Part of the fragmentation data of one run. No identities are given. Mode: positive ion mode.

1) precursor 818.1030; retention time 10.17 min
86.099 (10)
184.071 (68)
518.536 (100)
523.461 (37)
549.496 (12)
575.504 (45)
799.697 (30)

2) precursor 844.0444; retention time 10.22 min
102.126 (35)
184.079 (70)
535.486 (79)
547.470 (100)
549.493 (40)
571.477 (61)
601.533 (21)
783.771 (72)
811.821 (97)
825.839 (49)
840.868 (25)

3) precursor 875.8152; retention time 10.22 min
574.490 (15)
575.497 (41)
576.504 (79)
577.509 (100)
578.513 (82)
579.524 (12)
599.501 (9)
600.506 (40)
601.510 (73)
602.514 (68)
603.526 (19)
604.528 (18)
840.744 (9)
858.754 (79)

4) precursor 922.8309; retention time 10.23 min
203.180 (6)
269.228 (7)
287.238 (10)
337.274 (8)
339.291 (12)
575.504 (33)
577.520 (15)
599.503 (7)
601.519 (100)
603.535 (42)
623.505 (51)
625.520 (46)
649.520 (23)
905.761 (54)

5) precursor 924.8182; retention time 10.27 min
575.500 (15)
576.504 (23)
577.512 (40)
578.521 (49)
579.524 (41)
599.502 (42)
601.517 (46)
603.528 (20)
624.505 (13)
625.517 (62)
627.533 (97)
650.517 (17)
651.526 (28)
907.771 (100)

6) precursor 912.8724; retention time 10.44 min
589.511 (13)
591.536 (37)
603.533 (13)
607.854 (21)
608.862 (76)
609.866 (82)
610.871 (69)
611.878 (45)
612.885 (26)
613.517 (24)
615.533 (23)
625.517 (17)
894.864 (100)
895.769 (38)

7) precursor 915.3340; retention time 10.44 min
609.867 (6)
610.873 (56)
611.880 (60)
612.885 (39)
613.893 (16)
915.332 (100)

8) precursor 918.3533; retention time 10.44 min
612.886 (29)
613.891 (100)
614.898 (28)
918.352 (81)

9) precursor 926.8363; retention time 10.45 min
577.514 (12)
578.520 (21)
579.524 (18)
599.502 (19)
601.518 (59)
603.534 (33)
604.537 (39)
605.540 (42)
625.511 (20)
626.521 (12)
627.533 (100)
629.547 (85)
653.538 (12)
909.785 (80)

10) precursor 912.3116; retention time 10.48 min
264.268 (2)
591.532 (8)
607.853 (20)
608.860 (21)
609.867 (18)
610.874 (15)
611.883 (10)
612.883 (6)
613.890 (2)
625.517 (2)
894.854 (22)
895.773 (2)
905.763 (3)
912.315 (100)

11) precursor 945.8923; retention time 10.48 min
88.113 (100)
89.116 (11)
879.752 (4)
928.807 (5)
942.842 (4)

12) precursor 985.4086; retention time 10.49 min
88.113 (13)
102.128 (26)
103.132 (1)
985.409 (100)

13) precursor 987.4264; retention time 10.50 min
88.113 (11)
102.129 (2)
905.752 (26)
987.426 (100)

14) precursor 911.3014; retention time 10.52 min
315.262 (3)
606.842 (5)
607.822 (5)
607.858 (24)
608.854 (17)
609.867 (18)
610.878 (6)
610.897 (7)
611.858 (5)
611.895 (5)
612.860 (3)
612.884 (3)
841.701 (9)
911.304 (100)

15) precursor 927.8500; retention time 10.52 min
577.519 (28)
578.523 (42)
602.522 (20)
603.536 (31)
604.538 (51)
626.523 (23)
627.535 (50)
628.539 (95)
629.550 (22)
630.555 (43)
653.550 (20)
654.554 (46)
892.783 (13)
910.795 (100)

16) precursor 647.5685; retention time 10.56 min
157.107 (8)
367.323 (37)
369.352 (100)

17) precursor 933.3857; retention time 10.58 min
74.098 (11)
612.864 (5)
612.895 (13)
613.896 (13)
627.551 (4)
628.917 (29)
629.897 (6)
629.919 (18)
647.495 (3)
648.499 (4)
914.887 (5)
915.861 (4)
931.740 (5)
933.379 (100)

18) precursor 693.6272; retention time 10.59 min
369.353 (26)
370.353 (87)
371.357 (100)
372.363 (34)
693.622 (58)

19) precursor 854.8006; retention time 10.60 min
551.507 (1)
552.503 (6)
553.511 (9)
554.512 (14)
555.516 (8)
577.524 (1)
578.517 (5)
578.541 (1)
579.523 (19)
580.524 (28)
581.532 (16)
609.569 (1)
854.796 (100)

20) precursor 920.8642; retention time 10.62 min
59.062 (1)
88.113 (15)
577.522 (2)
578.519 (3)
603.552 (1)
604.538 (1)
605.549 (1)
859.782 (1)
860.769 (1)
917.951 (1)
920.855 (100)

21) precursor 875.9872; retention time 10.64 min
575.503 (34)
576.508 (33)
577.517 (100)
578.523 (32)
579.530 (15)
601.517 (15)
602.522 (38)
603.530 (65)
604.528 (5)
690.647 (6)
858.760 (8)

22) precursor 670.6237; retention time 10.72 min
208.212 (4)
217.185 (6)
369.353 (16)
370.352 (66)
371.356 (100)
372.362 (68)
373.367 (26)
670.628 (98)

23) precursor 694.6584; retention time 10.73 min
369.350 (44)
370.355 (100)
371.358 (69)
579.533 (76)

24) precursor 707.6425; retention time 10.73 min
59.062 (24)
184.070 (4)
648.531 (8)
707.638 (100)

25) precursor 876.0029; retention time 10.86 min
575.503 (43)
576.505 (95)
577.520 (45)
578.518 (93)
579.541 (4)
601.521 (43)
602.517 (100)
603.540 (6)
604.539 (14)
690.650 (14)
840.751 (7)
858.766 (7)

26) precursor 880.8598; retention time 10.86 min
551.504 (17)
577.516 (25)
578.522 (67)
579.528 (90)
580.538 (65)
581.540 (67)
605.552 (19)
606.554 (66)
607.559 (100)

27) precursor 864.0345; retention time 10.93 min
563.540 (53)
564.542 (95)
577.511 (9)
578.505 (6)
578.526 (23)
589.556 (39)
590.558 (100)
592.558 (4)
604.551 (5)
846.797 (27)

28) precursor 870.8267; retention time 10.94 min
579.533 (3)
580.535 (9)
581.540 (22)
582.540 (36)
583.545 (18)
870.824 (100)

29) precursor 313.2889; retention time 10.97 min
81.071 (6)
91.056 (69)
135.120 (7)
149.022 (75)
173.135 (7)
175.153 (9)
189.165 (15)
205.083 (36)
217.199 (14)
243.197 (7)
257.227 (7)
271.229 (6)
296.188 (26)
313.289 (100)

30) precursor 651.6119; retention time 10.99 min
81.073 (2)
161.141 (2)
175.150 (2)
189.163 (2)
287.286 (2)
301.289 (2)
349.312 (2)
363.322 (15)
369.352 (25)
375.326 (6)
633.627 (1)
633.641 (2)
651.606 (100)

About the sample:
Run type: pooled QC
Study: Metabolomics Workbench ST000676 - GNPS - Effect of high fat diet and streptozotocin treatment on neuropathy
